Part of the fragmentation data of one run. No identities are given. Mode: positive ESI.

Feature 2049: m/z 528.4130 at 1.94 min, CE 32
**over 70%** 176.066
**10 to 30%** 96.837

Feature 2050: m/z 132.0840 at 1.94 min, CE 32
**over 70%** 86.096

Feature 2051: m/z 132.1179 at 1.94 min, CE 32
**over 70%** 86.096
**up to 10%** 87.100

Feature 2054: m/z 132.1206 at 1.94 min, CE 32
**over 70%** 86.096

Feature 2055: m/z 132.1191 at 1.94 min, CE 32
**over 70%** 86.096

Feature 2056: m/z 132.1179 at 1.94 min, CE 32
**over 70%** 86.096
**up to 10%** 87.100

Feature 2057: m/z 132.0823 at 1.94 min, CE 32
**over 70%** 86.096

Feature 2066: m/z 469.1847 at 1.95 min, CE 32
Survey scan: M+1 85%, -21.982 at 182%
**over 70%** 339.098
**10 to 30%** 226.014, 294.099, 288.105, 215.021, 241.001
**up to 10%** 108.078, 306.113, 176.066, 169.060, 90.030, 184.050, 167.933, 464.315

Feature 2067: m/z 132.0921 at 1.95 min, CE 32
**over 70%** 86.096

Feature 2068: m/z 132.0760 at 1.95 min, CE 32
**over 70%** 86.096

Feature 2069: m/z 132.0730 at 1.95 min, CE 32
**over 70%** 86.096

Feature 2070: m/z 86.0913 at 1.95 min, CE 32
**over 70%** 53.003, 69.070
**30 to 70%** 56.397, 69.294

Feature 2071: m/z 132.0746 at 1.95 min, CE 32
**over 70%** 86.097

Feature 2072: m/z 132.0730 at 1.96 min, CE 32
**over 70%** 86.097

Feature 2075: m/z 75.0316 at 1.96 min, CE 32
**over 70%** 57.034
**30 to 70%** 56.943, 57.053, 72.938
**10 to 30%** 58.029, 55.055, 56.965, 58.037, 55.935, 57.062

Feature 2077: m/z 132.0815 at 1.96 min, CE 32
**over 70%** 86.096

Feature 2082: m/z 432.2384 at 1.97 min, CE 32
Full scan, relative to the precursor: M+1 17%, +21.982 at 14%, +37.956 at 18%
**over 70%** 319.154
**30 to 70%** 301.143
**10 to 30%** 206.070, 188.060
**up to 10%** 170.050, 171.033, 224.079, 56.965, 189.044, 337.165, 153.023, 284.120

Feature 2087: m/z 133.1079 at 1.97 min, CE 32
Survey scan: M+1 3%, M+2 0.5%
**over 70%** 87.100
**10 to 30%** 86.097
**up to 10%** 133.105, 67.044

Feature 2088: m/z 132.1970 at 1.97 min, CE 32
**over 70%** 86.097

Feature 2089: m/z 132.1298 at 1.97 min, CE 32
**over 70%** 86.097
**up to 10%** 87.100

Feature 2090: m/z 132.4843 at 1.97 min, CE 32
**over 70%** 86.096
**up to 10%** 87.100

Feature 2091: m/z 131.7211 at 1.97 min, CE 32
**over 70%** 86.096

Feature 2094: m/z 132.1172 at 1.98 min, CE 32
**over 70%** 86.096
**up to 10%** 87.100

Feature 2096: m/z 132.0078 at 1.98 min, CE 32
**over 70%** 86.096

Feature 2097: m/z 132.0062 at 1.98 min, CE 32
**over 70%** 86.096

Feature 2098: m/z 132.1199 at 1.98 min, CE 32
**over 70%** 86.096

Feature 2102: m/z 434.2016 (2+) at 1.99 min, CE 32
**over 70%** 434.202
**30 to 70%** 110.071, 129.102
**10 to 30%** 84.081, 425.196, 425.692, 240.137, 360.674, 239.114, 84.044, 257.123
**up to 10%** 383.677, 355.162, 222.126

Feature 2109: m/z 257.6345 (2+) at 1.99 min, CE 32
**over 70%** 183.113, 84.045
**30 to 70%** 286.150, 367.208, 72.081, 104.107, 102.055, 304.163, 70.065
**10 to 30%** 112.087, 158.117, 212.127, 86.097, 130.051

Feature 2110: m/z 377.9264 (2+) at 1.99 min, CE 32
**over 70%** 110.072
**10 to 30%** 377.925, 209.141, 88.040, 87.056, 84.081
**up to 10%** 72.081, 204.034, 129.102, 373.671, 237.137, 231.099, 334.152, 84.044

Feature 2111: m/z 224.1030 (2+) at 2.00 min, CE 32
**over 70%** 226.043
**up to 10%** 228.022, 208.033, 227.040, 221.102, 210.012, 136.076

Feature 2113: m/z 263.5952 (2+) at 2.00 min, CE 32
**over 70%** 132.102
**30 to 70%** 86.096
**10 to 30%** 233.068
**up to 10%** 263.594, 84.045, 255.083, 182.118, 246.133, 133.105, 186.558, 216.988, 84.081, 132.125, 132.079

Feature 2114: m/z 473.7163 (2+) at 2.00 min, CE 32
**over 70%** 133.061, 129.102, 703.340
**30 to 70%** 244.092, 88.039, 445.246
**10 to 30%** 227.068, 186.125, 456.196, 261.156, 532.271, 84.081, 84.044, 370.213

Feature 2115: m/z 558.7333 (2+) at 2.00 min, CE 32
**over 70%** 558.731
**10 to 30%** 549.727, 176.066, 485.699
**up to 10%** 550.222, 265.992, 418.206, 95.918

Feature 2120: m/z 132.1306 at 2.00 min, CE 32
**over 70%** 86.096
**up to 10%** 87.099, 56.824, 116.562

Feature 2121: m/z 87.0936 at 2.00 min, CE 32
**over 70%** 69.070
**10 to 30%** 70.073, 53.003, 59.050

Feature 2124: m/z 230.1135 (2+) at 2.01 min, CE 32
**over 70%** 110.060, 156.587
**30 to 70%** 175.119, 84.045, 286.150, 128.071
**10 to 30%** 82.065, 304.161, 165.593, 212.103, 116.071, 221.108, 330.177, 70.065

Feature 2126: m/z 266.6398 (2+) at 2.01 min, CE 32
**over 70%** 183.113, 84.044
**30 to 70%** 286.151, 367.209, 102.055, 304.162, 72.081
**10 to 30%** 70.065, 112.087, 130.050, 184.111, 157.109, 115.087, 248.630

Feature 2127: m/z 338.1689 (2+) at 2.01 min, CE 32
**over 70%** 258.145, 84.044, 129.102, 72.081
**30 to 70%** 355.161, 147.113, 130.087, 84.081
**10 to 30%** 275.171, 257.161, 102.055, 181.062, 240.135, 431.261

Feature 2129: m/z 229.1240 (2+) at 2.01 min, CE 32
**over 70%** 110.072, 74.060, 251.150
**30 to 70%** 84.044, 243.109, 56.050, 142.087, 166.061, 356.193, 225.099
**10 to 30%** 234.124, 249.133, 58.065, 231.000

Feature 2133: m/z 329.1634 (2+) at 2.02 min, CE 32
**over 70%** 147.077
**30 to 70%** 84.044, 258.144, 72.081, 129.102, 130.050, 147.113, 355.162, 84.081, 155.082, 130.086
**10 to 30%** 101.071, 102.055, 183.076

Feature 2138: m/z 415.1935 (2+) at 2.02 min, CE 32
**over 70%** 415.192
**10 to 30%** 286.150, 110.072, 84.045
**up to 10%** 209.092, 251.112, 268.140, 148.060, 112.087, 84.080, 102.054, 74.059, 181.097, 70.065

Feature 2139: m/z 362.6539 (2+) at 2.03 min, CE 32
**over 70%** 110.072
**30 to 70%** 362.656, 84.081
**10 to 30%** 132.102, 324.502, 84.045, 129.102, 187.108, 369.681, 356.841, 156.076, 130.087, 147.113, 86.097

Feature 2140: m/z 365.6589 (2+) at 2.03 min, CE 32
**over 70%** 85.029, 185.082, 70.065
**30 to 70%** 116.071, 307.055, 104.107, 87.055
**10 to 30%** 88.040, 501.231, 262.017, 84.081, 70.029, 386.218, 348.637

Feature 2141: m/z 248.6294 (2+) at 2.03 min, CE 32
**over 70%** 183.113, 286.150
**30 to 70%** 84.045, 203.049, 72.081, 70.065
**10 to 30%** 158.974, 157.108, 203.001, 176.983, 112.087, 179.023, 162.019, 227.103

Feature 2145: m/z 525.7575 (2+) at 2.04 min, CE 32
**over 70%** 525.758
**10 to 30%** 110.072, 101.071, 431.270, 84.044
**up to 10%** 568.333, 517.247, 129.102, 227.067, 355.125, 481.234, 84.081, 342.227, 197.102

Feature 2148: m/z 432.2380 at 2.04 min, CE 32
**over 70%** 129.102
**30 to 70%** 84.081, 84.044, 81.001

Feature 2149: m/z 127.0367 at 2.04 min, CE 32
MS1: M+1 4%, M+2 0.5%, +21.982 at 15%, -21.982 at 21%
**over 70%** 127.037
**10 to 30%** 82.065, 109.028, 84.081

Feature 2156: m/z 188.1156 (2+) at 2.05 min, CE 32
**over 70%** 179.023
**30 to 70%** 161.012
**10 to 30%** 130.087, 143.002, 147.113, 86.976, 56.965, 84.081, 197.033, 74.976, 141.102, 88.040, 84.960
**up to 10%** 166.087

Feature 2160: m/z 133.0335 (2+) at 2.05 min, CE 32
**over 70%** 87.100
**10 to 30%** 86.097, 56.943, 74.952, 104.963, 88.969, 86.953, 118.943, 100.932
**up to 10%** 72.938, 102.948, 88.933, 70.058

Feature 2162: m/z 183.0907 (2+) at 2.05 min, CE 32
**over 70%** 137.079
**30 to 70%** 166.058, 244.154, 72.081
**10 to 30%** 84.045, 124.048, 138.092, 85.029, 86.990, 58.995, 148.048, 162.112, 120.053, 160.089

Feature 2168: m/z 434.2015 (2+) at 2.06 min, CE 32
**over 70%** 434.202
**30 to 70%** 129.102, 110.072
**10 to 30%** 84.081, 425.196, 425.693, 240.136, 360.675, 84.044, 257.124
**up to 10%** 239.113, 374.672, 383.673, 355.163

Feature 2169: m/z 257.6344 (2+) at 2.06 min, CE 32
**over 70%** 183.113, 84.044
**30 to 70%** 286.151, 367.209, 72.081, 102.055
**10 to 30%** 70.065, 304.161, 112.087, 130.050, 157.109, 115.087, 184.110
**up to 10%** 104.107

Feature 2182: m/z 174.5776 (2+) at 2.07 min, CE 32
**over 70%** 128.107, 84.960
**30 to 70%** 160.014, 100.991, 116.071, 165.008, 139.003, 146.996, 70.065, 129.019, 161.011, 60.056
**10 to 30%** 128.985, 85.028

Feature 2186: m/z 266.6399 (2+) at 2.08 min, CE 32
**over 70%** 183.113
**30 to 70%** 84.044, 286.151, 367.208, 102.055, 72.081, 304.163
**10 to 30%** 70.065, 112.087, 130.051, 184.112, 157.109
**up to 10%** 211.108, 368.212

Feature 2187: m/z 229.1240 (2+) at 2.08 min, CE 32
**over 70%** 110.071, 74.060, 251.150
**30 to 70%** 243.108, 84.044, 166.061, 56.050, 356.192, 225.098, 142.086
**10 to 30%** 234.125, 58.065, 249.134, 223.157

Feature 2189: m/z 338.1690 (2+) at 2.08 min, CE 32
**over 70%** 84.044, 258.145, 72.081, 129.102
**30 to 70%** 355.161, 147.113, 84.081, 130.086, 275.171
**10 to 30%** 102.055, 257.160, 181.060, 431.260, 101.071

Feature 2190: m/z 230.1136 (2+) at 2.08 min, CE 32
**over 70%** 74.060, 84.045, 156.587
**30 to 70%** 110.075, 252.153, 110.060, 175.120, 56.050, 357.195, 251.149, 166.062, 244.111, 243.108, 111.075

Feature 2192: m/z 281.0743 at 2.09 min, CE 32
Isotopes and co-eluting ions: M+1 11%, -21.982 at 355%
**over 70%** 281.071
**10 to 30%** 266.999, 265.019, 73.047
**up to 10%** 152.032, 91.057, 248.988, 225.046, 266.931, 230.867, 174.968, 229.004, 263.066, 234.991

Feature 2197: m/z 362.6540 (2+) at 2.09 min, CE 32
**over 70%** 110.071
**30 to 70%** 362.655, 84.081
**10 to 30%** 84.045, 187.108, 356.841, 324.503, 129.102, 102.055, 156.078, 324.835, 130.087, 357.174, 369.682

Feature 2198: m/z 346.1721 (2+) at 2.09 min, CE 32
**over 70%** 187.108
**30 to 70%** 477.242
**10 to 30%** 72.081, 142.086, 215.101, 390.205, 88.039
**up to 10%** 127.087, 169.098, 84.044, 70.065, 478.248, 60.045, 216.098

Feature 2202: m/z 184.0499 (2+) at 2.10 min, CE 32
**over 70%** 84.044
**30 to 70%** 201.922, 203.033
**10 to 30%** 167.060, 72.080, 136.076, 138.083, 142.050, 158.012, 144.997, 138.055, 140.002, 130.982, 73.084

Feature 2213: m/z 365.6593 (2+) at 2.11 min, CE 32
**over 70%** 70.065
**30 to 70%** 116.071, 87.055, 501.242
**10 to 30%** 88.039, 70.029, 138.055, 386.209, 616.262, 348.631, 185.053
**up to 10%** 255.107, 319.115, 196.061

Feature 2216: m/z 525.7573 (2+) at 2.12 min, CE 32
**over 70%** 525.759
**10 to 30%** 110.072, 101.071, 431.271, 84.045
**up to 10%** 129.102, 568.330, 481.238, 517.252, 84.081, 355.127, 227.067, 404.216, 412.726

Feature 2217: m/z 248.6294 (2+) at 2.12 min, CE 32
**over 70%** 183.113, 286.150
**30 to 70%** 84.044, 203.048, 72.081
**10 to 30%** 157.109, 70.065, 234.951, 112.088, 84.960, 174.901, 130.050, 230.138, 367.209

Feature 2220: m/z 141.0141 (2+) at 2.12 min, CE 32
**over 70%** 130.982
**30 to 70%** 116.966
**10 to 30%** 80.945, 96.962, 113.022, 98.955, 93.936, 132.960
**up to 10%** 81.070, 146.975, 82.947, 94.962, 123.117, 131.953

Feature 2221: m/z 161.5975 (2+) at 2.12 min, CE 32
**over 70%** 84.960
**30 to 70%** 147.957
**10 to 30%** 120.081, 133.017, 103.940, 113.023, 56.965, 175.119, 115.039, 118.954, 115.968, 102.970
**up to 10%** 133.978, 97.029

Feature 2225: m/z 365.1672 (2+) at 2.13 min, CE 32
**over 70%** 70.065, 116.071
**30 to 70%** 87.055, 501.241
**10 to 30%** 88.039, 348.633, 70.029, 386.211, 616.262, 185.055, 319.115
**up to 10%** 255.109, 272.137, 196.061

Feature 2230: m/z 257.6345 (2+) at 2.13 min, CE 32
**over 70%** 183.113
**30 to 70%** 84.044, 286.152, 367.207, 72.081, 70.065
**10 to 30%** 102.055, 158.118, 304.162, 112.087, 104.107, 130.050, 212.129, 86.096

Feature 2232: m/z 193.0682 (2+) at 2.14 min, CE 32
**over 70%** 136.062
**30 to 70%** 170.066
**10 to 30%** 56.050, 88.022, 284.081
**up to 10%** 170.567, 137.065, 236.077, 61.011, 128.986, 174.992, 146.997, 115.021, 129.018

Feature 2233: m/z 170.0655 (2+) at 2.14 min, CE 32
**over 70%** 136.062
**10 to 30%** 56.050, 88.022
**up to 10%** 61.011, 137.065, 236.079, 115.021, 113.023

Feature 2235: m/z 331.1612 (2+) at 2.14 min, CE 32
**over 70%** 129.102
**30 to 70%** 72.081, 70.029, 226.119, 373.172
**10 to 30%** 240.134, 84.081, 145.061, 262.140, 239.150, 372.189, 173.056, 390.198, 134.045

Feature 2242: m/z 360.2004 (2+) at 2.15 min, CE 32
**over 70%** 84.081
**30 to 70%** 129.102, 360.200, 110.072, 86.097
**10 to 30%** 351.681, 88.040, 106.051, 226.118, 60.045, 392.706
**up to 10%** 209.142, 352.175, 373.177

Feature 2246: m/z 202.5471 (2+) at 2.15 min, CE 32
**over 70%** 129.139
**30 to 70%** 112.112
**up to 10%** 84.081, 188.949, 116.070, 98.975, 158.997, 138.054, 183.910, 72.081, 58.065

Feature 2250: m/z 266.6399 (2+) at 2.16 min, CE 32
**over 70%** 183.113
**30 to 70%** 84.044, 286.152, 367.208, 102.055, 72.081, 304.161
**10 to 30%** 70.065, 112.087, 130.050, 184.111, 157.110, 248.984
**up to 10%** 138.092

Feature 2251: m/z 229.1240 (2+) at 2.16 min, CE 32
**over 70%** 142.087, 230.999, 110.072
**30 to 70%** 74.060, 251.152, 184.912, 210.988, 247.013, 243.110, 70.065, 84.044, 56.050, 166.061
**10 to 30%** 225.098

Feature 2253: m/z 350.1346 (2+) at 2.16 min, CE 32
**over 70%** 350.136
**30 to 70%** 292.621, 283.616, 284.110, 226.102
**10 to 30%** 226.597, 84.081, 84.045, 341.625, 293.125, 247.107, 129.102, 274.614, 235.111

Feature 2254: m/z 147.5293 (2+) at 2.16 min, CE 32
**over 70%** 118.942, 90.948
**30 to 70%** 119.049, 147.529, 74.953, 84.044, 136.954, 138.525, 56.942, 103.939
**10 to 30%** 84.081, 102.055, 88.932, 129.019

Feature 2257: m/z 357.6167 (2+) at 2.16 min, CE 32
**over 70%** 300.608
**30 to 70%** 84.081, 70.029, 291.602, 129.102, 349.116, 72.081, 340.105, 349.610
**10 to 30%** 70.065, 127.051, 140.069, 88.039, 292.095

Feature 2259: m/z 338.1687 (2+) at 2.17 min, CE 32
**over 70%** 110.071, 84.044
**30 to 70%** 129.103, 84.081, 72.081, 114.055, 147.112, 258.145, 159.077, 355.162
**10 to 30%** 101.071, 322.830, 88.039, 284.667

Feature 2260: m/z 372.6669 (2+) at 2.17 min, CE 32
**over 70%** 120.081
**30 to 70%** 129.103
**10 to 30%** 84.081, 447.902, 110.071, 448.235
**up to 10%** 84.045, 423.222, 240.134, 442.229, 75.056, 103.054, 121.084, 169.061

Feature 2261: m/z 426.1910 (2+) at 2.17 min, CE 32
**over 70%** 426.193
**30 to 70%** 110.071
**10 to 30%** 232.141, 369.201, 84.044, 101.071, 417.680, 84.081, 304.647, 175.118
**up to 10%** 185.104, 227.068, 313.161, 199.073

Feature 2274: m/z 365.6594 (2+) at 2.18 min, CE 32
**over 70%** 70.065, 116.071
**30 to 70%** 87.055, 88.040
**10 to 30%** 501.241, 185.055, 70.029, 616.266, 386.216, 112.087, 319.114, 348.638
**up to 10%** 196.061, 327.628

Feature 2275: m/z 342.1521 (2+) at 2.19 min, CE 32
**over 70%** 342.152
**30 to 70%** 129.102, 72.081
**10 to 30%** 661.312, 240.136, 101.071, 262.138, 239.151, 84.081
**up to 10%** 333.639, 373.172, 546.288, 244.131, 84.044

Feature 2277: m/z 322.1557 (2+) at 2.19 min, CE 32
**over 70%** 226.118, 129.102
**30 to 70%** 373.172, 72.081, 127.050
**10 to 30%** 240.134, 84.081, 70.029, 372.189, 239.151
**up to 10%** 99.055, 134.045, 254.113, 262.139

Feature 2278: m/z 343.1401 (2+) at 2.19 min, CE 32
**over 70%** 343.142, 334.135
**30 to 70%** 298.144, 72.081, 334.634
**10 to 30%** 129.103, 289.140, 662.319, 70.029, 84.081, 325.133, 280.624, 325.625, 84.045

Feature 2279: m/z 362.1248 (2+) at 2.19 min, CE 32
**over 70%** 70.029
**30 to 70%** 330.116, 344.116, 84.081
**10 to 30%** 353.117, 321.110, 226.117, 110.071, 129.102, 339.120, 72.081, 317.127, 299.116, 299.609

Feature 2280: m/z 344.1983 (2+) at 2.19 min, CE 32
**over 70%** 344.203, 335.686, 326.123
**30 to 70%** 287.174
**10 to 30%** 336.187, 334.636, 308.114, 278.103, 86.097, 299.694, 296.113, 230.636, 70.029, 298.646

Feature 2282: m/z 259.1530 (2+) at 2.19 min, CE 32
**over 70%** 84.081, 197.128, 250.148, 84.044
**30 to 70%** 130.086, 129.102, 147.113, 102.056, 196.146, 241.082, 164.900, 202.913, 86.096
**10 to 30%** 154.970

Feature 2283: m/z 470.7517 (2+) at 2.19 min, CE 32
**over 70%** 129.102, 110.072
**30 to 70%** 84.081, 223.156, 251.151, 84.045
**10 to 30%** 86.097, 465.231, 74.060, 230.152, 466.497, 200.144, 101.071, 470.745

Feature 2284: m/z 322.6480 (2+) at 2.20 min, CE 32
**over 70%** 226.119, 129.102
**30 to 70%** 373.172, 72.081
**10 to 30%** 240.134, 127.050, 70.029, 84.081, 372.189, 239.150, 227.121, 134.045
**up to 10%** 99.055, 145.061

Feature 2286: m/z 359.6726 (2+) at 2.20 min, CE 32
**over 70%** 84.081
**30 to 70%** 129.102, 86.097, 351.687
**10 to 30%** 106.050, 226.120, 244.132
**up to 10%** 292.602, 293.681, 350.118, 355.163, 198.124, 373.172, 350.613

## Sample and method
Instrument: Thermo Q Exactive HF-X Orbitrap
Run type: pooled QC
Sample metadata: material: Seminal plasma; chromatography: Reversed phase; Acquity UPLC HSS T3 C18 (100 x 2.1mm, 1.8um)
Dataset: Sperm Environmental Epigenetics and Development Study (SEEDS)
